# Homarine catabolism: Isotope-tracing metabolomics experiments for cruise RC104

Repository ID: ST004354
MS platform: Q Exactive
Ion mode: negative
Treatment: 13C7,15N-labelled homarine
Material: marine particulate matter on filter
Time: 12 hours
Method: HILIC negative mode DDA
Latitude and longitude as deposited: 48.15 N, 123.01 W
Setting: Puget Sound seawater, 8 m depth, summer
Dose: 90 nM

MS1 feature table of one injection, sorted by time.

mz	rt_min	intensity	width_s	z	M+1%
61.0030	11.77	1.8e4	64	-	-
212.0268	11.77	1.7e4	8	-	-
353.0967	11.77	1.3e4	17	-	-
121.0283	11.80	1.1e5	36	-	-
151.0748	11.80	1.8e4	13	-	-
146.9649	11.82	9.8e4	109	-	-
225.0340	11.82	2.5e4	15	-	-
168.0144	11.82	1.8e4	15	-	-
228.0696	11.82	1.7e4	137	-	-
62.9841	11.82	1.5e4	32	-	-
274.9876	11.82	1.3e4	9	-	-
211.2781	11.82	1.3e4	28	-	-
166.0535	11.84	7.3e4	195	-	-
167.0429	11.84	6.0e4	17	-	-
150.9371	11.84	3.2e4	18	-	-
90.9323	11.84	2.6e4	62	-	-
212.1230	11.84	1.7e4	90	-	-
96.9344	11.84	1.4e4	9	-	-
201.0189	11.86	5.7e4	17	-	-
127.0502	11.86	4.0e4	22	-	-
299.0023	11.86	1.8e4	10	-	-
286.8885	11.86	1.3e4	27	-	-
76.9901	11.88	5.1e4	81	-	-
185.0411	11.88	2.3e4	19	-	-
188.9387	11.88	2.1e4	49	-	-
207.0358	11.88	1.6e4	18	-	-
188.9537	11.91	6.6e4	47	1	18
259.0099	11.91	1.8e4	17	-	-
208.9492	11.93	1.5e4	35	-	-
152.0455	11.93	1.4e4	21	-	-
131.0450	11.95	3.1e4	4	-	-
241.8948	11.95	2.1e4	28	-	-
118.0035	11.95	1.8e4	55	-	-
274.8809	11.95	1.6e4	28	-	-
328.8793	11.95	1.4e4	28	-	-
61.0007	11.97	1.1e5	6	-	-
145.0510	11.97	1.1e5	21	-	-
148.0507	11.97	8.7e4	17	-	-
110.0348	11.97	6.1e4	18	-	-
118.0399	11.97	5.8e4	18	-	-
159.0667	11.97	3.8e4	15	-	-
212.1324	11.97	3.5e4	13	-	-
93.0081	11.97	3.0e4	27	-	-
198.0780	11.97	2.0e4	22	-	-
123.0188	11.97	1.9e4	18	-	-
161.0824	11.97	1.8e4	28	-	-
121.0032	11.97	1.6e4	6	-	-
164.0819	11.97	1.6e4	19	-	-
119.0603	11.97	1.6e4	11	-	-
112.0392	11.97	1.5e4	27	-	-
190.0726	11.97	1.3e4	26	-	-
131.0352	11.99	6.6e4	19	-	-
171.0668	11.99	4.6e4	13	-	-
147.0666	11.99	3.9e4	18	-	-
146.0350	11.99	1.6e4	28	-	-
133.0396	11.99	1.4e4	24	-	-
161.0462	11.99	1.3e4	13	-	-
261.8912	12.01	2.2e4	29	-	-
346.8773	12.01	1.7e4	31	-	-
180.9573	12.03	5.9e4	48	-	-
136.8620	12.03	4.5e4	25	-	-
262.9074	12.03	3.1e4	25	-	-
66.0085	12.03	2.6e4	21	-	-
133.0590	12.03	1.6e4	19	-	-
89.0132	12.03	1.5e4	19	-	-
100.0027	12.03	1.4e4	24	-	-
166.0613	12.03	1.3e4	16	-	-
160.9534	12.03	1.3e4	17	-	-
121.0508	12.05	6.1e4	19	-	-
157.0510	12.05	4.2e4	15	-	-
341.1088	12.05	3.6e4	23	-	-
212.0187	12.05	3.3e4	10	-	-
244.9033	12.05	3.0e4	13	-	-
164.0457	12.05	1.8e4	22	-	-
302.8654	12.05	1.5e4	10	-	-
117.0194	12.05	1.4e4	28	-	-
131.0451	12.07	5.5e4	19	-	-
103.9189	12.07	2.5e4	58	-	-
232.8956	12.07	1.7e4	32	-	-
141.9654	12.07	1.5e4	53	-	-
187.0618	12.07	1.4e4	13	-	-
122.9664	12.09	4.2e4	60	-	-
166.0283	12.09	1.4e4	13	-	-
104.0241	12.09	1.4e4	14	-	-
132.9832	12.12	6.0e4	63	-	-
222.9294	12.12	5.4e4	39	-	-
214.9332	12.12	5.3e4	49	-	-
172.9760	12.12	2.9e4	41	-	-
61.0169	12.12	2.8e4	8	-	-
149.9617	12.12	2.6e4	45	-	-
93.0164	12.12	2.4e4	59	-	-
296.8829	12.12	1.5e4	41	-	-
324.8542	12.12	1.3e4	13	-	-
190.9180	12.14	1.0e5	49	-	-
150.9584	12.14	3.0e4	37	-	-
246.9296	12.14	2.6e4	31	-	-
294.8767	12.14	2.2e4	12	-	-
290.8661	12.14	1.8e4	15	-	-
61.0255	12.14	1.5e4	18	-	-
188.0557	12.14	1.5e4	22	-	-
249.8836	12.14	1.5e4	17	-	-
196.9352	12.14	1.5e4	31	-	-
280.9054	12.16	4.7e4	37	-	-
206.9519	12.16	4.0e4	43	-	-
172.9162	12.16	2.7e4	29	-	-
238.9073	12.16	1.8e4	49	-	-
303.8760	12.16	1.4e4	9	-	-
222.9144	12.18	9.6e4	45	-	-
164.9385	12.18	8.2e4	51	-	-
94.9630	12.18	5.0e4	24	-	-
101.0595	12.18	5.0e4	167	-	-
162.9592	12.18	3.3e4	37	-	-
253.9023	12.18	3.1e4	10	-	-
322.8622	12.18	2.8e4	17	-	-
346.0557	12.18	2.4e4	31	-	-
238.8885	12.18	1.8e4	14	-	-
283.8800	12.18	1.6e4	12	-	-
338.8957	12.18	1.6e4	36	-	-
282.8696	12.18	1.5e4	7	-	-
182.9549	12.18	1.3e4	32	-	-
211.9171	12.18	1.3e4	9	-	-
256.8903	12.20	8.4e4	45	-	-
314.8810	12.20	3.7e4	39	-	-
157.0511	12.20	3.1e4	7	-	-
142.9621	12.20	1.6e4	59	-	-
380.8528	12.20	1.3e4	27	-	-
80.9155	12.22	4.2e4	75	-	-
272.9242	12.22	2.8e4	28	-	-
293.1759	12.22	2.2e4	116	-	-
238.9483	12.22	1.6e4	9	-	-
145.0495	12.24	2.9e4	30	-	-
252.8920	12.24	1.3e4	11	-	-
96.9761	12.26	7.1e4	64	-	-
61.0165	12.26	2.6e4	10	-	-
143.9146	12.29	1.5e4	89	-	-
104.0340	12.31	6.7e4	17	-	-
299.9864	12.31	2.1e4	9	-	-
503.1617	12.33	6.5e4	36	-	-
134.0479	12.33	3.6e4	5	-	-
74.0235	12.33	3.5e4	27	-	-
202.9998	12.33	1.8e4	25	-	-
178.0363	12.33	1.6e4	9	-	-
216.0885	12.33	1.4e4	15	-	-
270.0062	12.33	1.3e4	13	-	-
104.0241	12.33	1.3e4	17	-	-
107.0653	12.36	6.0e4	21	-	-
226.0179	12.36	3.6e4	26	-	-
174.0408	12.36	3.4e4	24	-	-
106.0619	12.36	2.0e4	19	-	-
315.0684	12.36	1.9e4	11	-	-
267.9752	12.36	1.4e4	15	-	-
151.0553	12.38	1.1e5	18	-	-
150.0519	12.38	9.3e4	8	-	-
106.0682	12.38	5.1e4	21	-	-
331.0459	12.38	4.3e4	9	-	-
208.0198	12.38	3.3e4	25	-	-
315.0811	12.38	3.3e4	12	-	-
103.0518	12.38	3.3e4	20	-	-
275.9713	12.38	3.1e4	26	-	-
353.0280	12.38	2.8e4	9	-	-
61.9980	12.38	2.4e4	28	-	-
65.9972	12.38	2.3e4	22	-	-
206.1624	12.38	2.3e4	58	-	-
307.9676	12.38	2.2e4	31	-	-
105.0649	12.38	2.2e4	11	-	-
61.0204	12.38	1.3e4	16	-	-
150.0583	12.40	9.5e4	18	-	-
186.0251	12.40	8.2e4	25	1	16
208.0167	12.40	2.9e4	22	-	-
231.0231	12.40	2.8e4	13	-	-
169.0240	12.40	2.4e4	11	-	-
272.0541	12.40	2.0e4	20	-	-
199.1697	12.40	1.4e4	45	-	-
241.9956	12.42	5.0e4	28	-	-
212.1308	12.42	3.6e4	29	-	-
129.0312	12.42	3.5e4	13	-	-
117.0909	12.44	1.8e4	37	-	-
133.0509	12.47	8.8e4	22	-	-
92.0241	12.47	8.7e4	18	-	-
122.0348	12.47	8.4e4	10	-	-
130.0399	12.47	6.9e4	25	-	-
171.0668	12.47	6.1e4	18	-	-
65.0132	12.47	5.9e4	24	-	-
121.0396	12.47	4.1e4	25	-	-
144.0557	12.47	3.5e4	9	-	-
108.0191	12.47	3.2e4	16	-	-
159.0289	12.47	2.6e4	22	-	-
116.0242	12.47	2.5e4	39	-	-
225.0889	12.47	2.3e4	12	-	-
108.0554	12.47	2.0e4	29	-	-
140.0455	12.47	1.9e4	30	-	-
165.0773	12.47	1.8e4	33	-	-
94.9125	12.47	1.7e4	23	-	-
244.0160	12.47	1.5e4	23	-	-
164.0456	12.47	1.4e4	18	-	-
188.0226	12.47	1.4e4	13	-	-
61.0361	12.49	4.5e4	29	-	-
181.0134	12.49	2.6e4	25	-	-
110.0429	12.49	1.7e4	29	-	-
192.0389	12.49	1.7e4	18	-	-
147.0288	12.51	3.1e4	24	-	-
404.1044	12.51	3.0e4	24	-	-
61.9980	12.51	2.9e4	38	-	-
207.0197	12.51	2.8e4	25	-	-
355.0017	12.51	2.2e4	12	-	-
112.0392	12.51	1.4e4	22	-	-
157.0149	12.53	7.5e4	106	-	-
121.0508	12.53	6.8e4	18	-	-
118.0399	12.53	6.6e4	18	-	-
163.0616	12.53	6.0e4	17	-	-
131.0338	12.53	2.7e4	29	-	-
160.0507	12.53	2.5e4	12	-	-
202.0728	12.53	2.4e4	29	-	-
78.9577	12.53	2.2e4	10	-	-
339.0366	12.53	2.1e4	15	-	-
92.9659	12.53	1.8e4	17	-	-
337.0504	12.53	1.4e4	20	-	-
98.0347	12.53	1.4e4	12	-	-
131.0352	12.55	7.0e4	17	-	-
61.1148	12.55	6.9e4	6	-	-
150.0663	12.55	5.8e4	17	-	-
150.0520	12.55	5.7e4	7	-	-
121.0283	12.55	3.2e4	17	-	-
136.8619	12.55	2.3e4	10	-	-
61.0255	12.55	1.8e4	29	-	-
244.0588	12.57	6.9e4	26	-	-
341.9432	12.57	1.4e4	29	-	-
154.0864	12.57	1.3e4	34	-	-
160.0605	12.59	4.0e4	19	-	-
134.0480	12.59	3.7e4	7	-	-
131.0815	12.59	2.8e4	15	-	-
504.1650	12.59	1.8e4	27	-	-
78.9577	12.61	4.0e4	22	-	-
259.9938	12.61	3.3e4	26	-	-
116.0341	12.61	1.9e4	8	-	-
148.0506	12.63	5.9e4	34	-	-
193.0711	12.63	5.4e4	15	-	-
111.0552	12.63	4.6e4	25	-	-
186.0778	12.63	4.2e4	50	-	-
175.0617	12.63	3.6e4	7	-	-
162.0663	12.63	3.2e4	18	-	-
174.0875	12.63	2.3e4	14	-	-
190.0726	12.63	1.8e4	14	-	-
116.8984	12.63	1.3e4	21	-	-
212.0265	12.66	1.7e4	8	-	-
61.0008	12.68	1.1e5	14	-	-
122.9841	12.68	1.4e4	21	-	-
135.0302	12.68	1.3e4	26	-	-
61.1148	12.72	8.4e4	15	-	-
182.0581	12.72	5.5e4	25	-	-
211.2805	12.72	5.0e4	12	-	-
136.0425	12.72	1.7e4	22	-	-
180.9572	12.74	4.8e4	13	-	-
161.0445	12.74	4.4e4	38	-	-
212.0184	12.74	3.8e4	27	-	-
61.0180	12.74	2.0e4	11	-	-
172.0091	12.74	1.4e4	11	-	-
665.2147	12.77	5.9e4	29	1	29
341.1087	12.77	3.7e4	26	-	-
154.0111	12.77	2.7e4	28	-	-
129.0182	12.77	2.1e4	20	-	-
123.0188	12.77	1.9e4	13	-	-
137.0396	12.77	1.6e4	26	-	-
146.0349	12.77	1.6e4	17	-	-
127.8962	12.77	1.3e4	13	-	-
133.0262	12.79	1.9e4	21	-	-
61.0005	12.81	1.1e5	18	-	-
187.9870	12.81	3.5e4	21	-	-
136.8620	12.81	2.1e4	8	-	-
80.9734	12.81	1.6e4	41	-	-
222.9143	12.86	9.2e4	17	-	-
296.8829	12.88	1.7e4	16	-	-
227.9798	12.90	1.7e4	21	-	-
121.0315	12.92	1.4e4	25	-	-
76.9901	12.94	5.2e4	115	-	-
121.0283	12.94	3.4e4	21	-	-
136.8619	12.94	2.0e4	5	-	-
323.0286	12.96	3.1e4	12	-	-
150.9584	12.96	3.0e4	33	-	-
125.8991	12.96	2.6e4	67	-	-
827.2677	12.98	2.9e4	29	-	-
211.9171	12.98	1.6e4	6	-	-
131.0352	13.01	8.0e4	7	-	-
61.0360	13.01	3.3e4	16	-	-
173.0824	13.01	2.1e4	11	-	-
89.0132	13.01	1.9e4	12	-	-
156.0558	13.01	1.6e4	10	-	-
129.9590	13.01	1.6e4	9	-	-
94.9630	13.03	5.4e4	96	-	-
61.0167	13.03	3.3e4	9	-	-
224.9069	13.03	1.8e4	18	-	-
132.9832	13.05	6.6e4	108	-	-
101.0232	13.05	5.8e4	29	-	-
606.0739	13.05	1.7e4	20	-	-
145.0132	13.07	1.1e5	22	1	10
212.1228	13.07	1.6e4	28	-	-
167.9963	13.10	6.4e4	24	-	-
174.9403	13.10	2.4e4	99	-	-
136.8619	13.10	2.3e4	12	-	-
61.9980	13.12	2.6e4	25	-	-
190.9179	13.14	1.1e5	35	-	-
275.1249	13.14	2.9e4	18	-	-
328.8793	13.14	1.5e4	24	-	-
211.7864	13.14	1.5e4	18	-	-
147.0289	13.16	1.1e5	38	-	-
141.0003	13.16	7.4e4	90	-	-
221.1541	13.16	1.7e4	120	-	-
327.8628	13.16	1.6e4	16	-	-
177.0396	13.18	2.8e4	24	-	-
61.0166	13.18	2.1e4	8	-	-
344.8511	13.18	1.8e4	8	-	-
61.0023	13.18	1.7e4	41	-	-
134.0349	13.22	1.0e5	20	-	-
107.0238	13.22	8.7e4	20	-	-
118.0399	13.22	8.2e4	24	-	-
130.0399	13.22	8.1e4	24	-	-
107.0431	13.22	7.6e4	12	-	-
157.0510	13.22	7.5e4	20	-	-
111.0551	13.22	7.4e4	23	-	-
133.0509	13.22	7.0e4	20	-	-
171.0668	13.22	6.5e4	25	-	-
159.0667	13.22	6.1e4	25	-	-
147.0666	13.22	6.0e4	24	-	-
108.0191	13.22	6.0e4	24	-	-
121.0395	13.22	5.9e4	9	-	-
162.0664	13.22	5.6e4	21	-	-
93.0081	13.22	4.9e4	5	-	-
96.0554	13.22	4.4e4	9	-	-
177.0773	13.22	4.0e4	21	-	-
150.0299	13.22	3.9e4	16	-	-
135.0553	13.22	3.5e4	11	-	-
160.0507	13.22	3.4e4	16	-	-
202.0728	13.22	3.2e4	17	-	-
133.0396	13.22	3.1e4	5	-	-
172.0620	13.22	2.9e4	20	-	-
94.0285	13.22	2.8e4	21	-	-
137.0458	13.22	2.6e4	14	-	-
117.0194	13.22	2.6e4	14	-	-
187.0618	13.22	2.5e4	7	-	-
173.0461	13.22	2.5e4	32	-	-
140.0454	13.22	2.4e4	38	-	-
119.0239	13.22	2.4e4	50	-	-
135.0665	13.22	2.3e4	29	-	-
120.0192	13.22	2.2e4	28	-	-
174.0776	13.22	2.1e4	7	-	-
283.8798	13.22	2.0e4	27	-	-
190.0727	13.22	2.0e4	33	-	-
160.0619	13.22	1.8e4	46	-	-
161.0823	13.22	1.7e4	13	-	-
135.0189	13.22	1.3e4	18	-	-
116.0242	13.25	3.4e4	9	-	-
92.9743	13.25	1.7e4	38	-	-
211.2802	13.27	3.4e4	17	-	-
159.0290	13.27	1.6e4	14	-	-
96.9105	13.27	1.4e4	66	-	-
135.0300	13.27	1.4e4	33	-	-
121.0508	13.29	8.5e4	28	-	-
110.0347	13.29	7.8e4	20	-	-
107.0431	13.29	7.5e4	15	-	-
95.0238	13.29	7.4e4	25	-	-
150.0663	13.29	7.1e4	20	-	-
98.0235	13.29	6.6e4	47	-	-
124.0505	13.29	6.5e4	20	-	-
97.0394	13.29	5.8e4	34	-	-
175.0617	13.29	5.0e4	24	-	-
65.9972	13.29	4.3e4	30	-	-
137.0346	13.29	4.1e4	25	-	-
149.0459	13.29	4.1e4	20	-	-
90.0085	13.29	3.9e4	22	-	-
139.0502	13.29	2.7e4	25	-	-
152.0455	13.29	2.7e4	21	-	-
96.0078	13.29	2.5e4	81	-	-
138.0298	13.29	2.3e4	26	-	-
161.0458	13.29	2.3e4	20	-	-
123.0188	13.29	2.2e4	37	-	-
166.0613	13.29	2.1e4	26	-	-
119.0603	13.29	2.0e4	10	-	-
178.0615	13.29	1.6e4	17	-	-
79.0289	13.29	1.6e4	16	-	-
115.0500	13.29	1.6e4	16	-	-
191.0567	13.29	1.5e4	15	-	-
273.1568	13.31	9.9e4	18	-	-
421.0752	13.31	3.5e4	24	-	-
189.0775	13.31	3.3e4	19	-	-
164.0820	13.31	1.8e4	53	-	-
212.1228	13.31	1.8e4	78	-	-
110.0235	13.31	1.7e4	30	-	-
174.0664	13.31	1.6e4	36	-	-
228.0885	13.31	1.6e4	20	-	-
203.0931	13.31	1.3e4	13	-	-
143.1067	13.34	4.3e4	34	-	-
113.0344	13.34	2.6e4	21	-	-
129.0909	13.34	2.5e4	37	-	-
61.0204	13.34	1.3e4	30	-	-
329.1144	13.34	1.3e4	5	-	-
65.0132	13.36	1.1e5	20	-	-
86.0235	13.36	6.5e4	83	-	-
66.0085	13.36	5.8e4	13	-	-
144.0557	13.36	3.4e4	32	-	-
164.0456	13.36	2.7e4	30	-	-
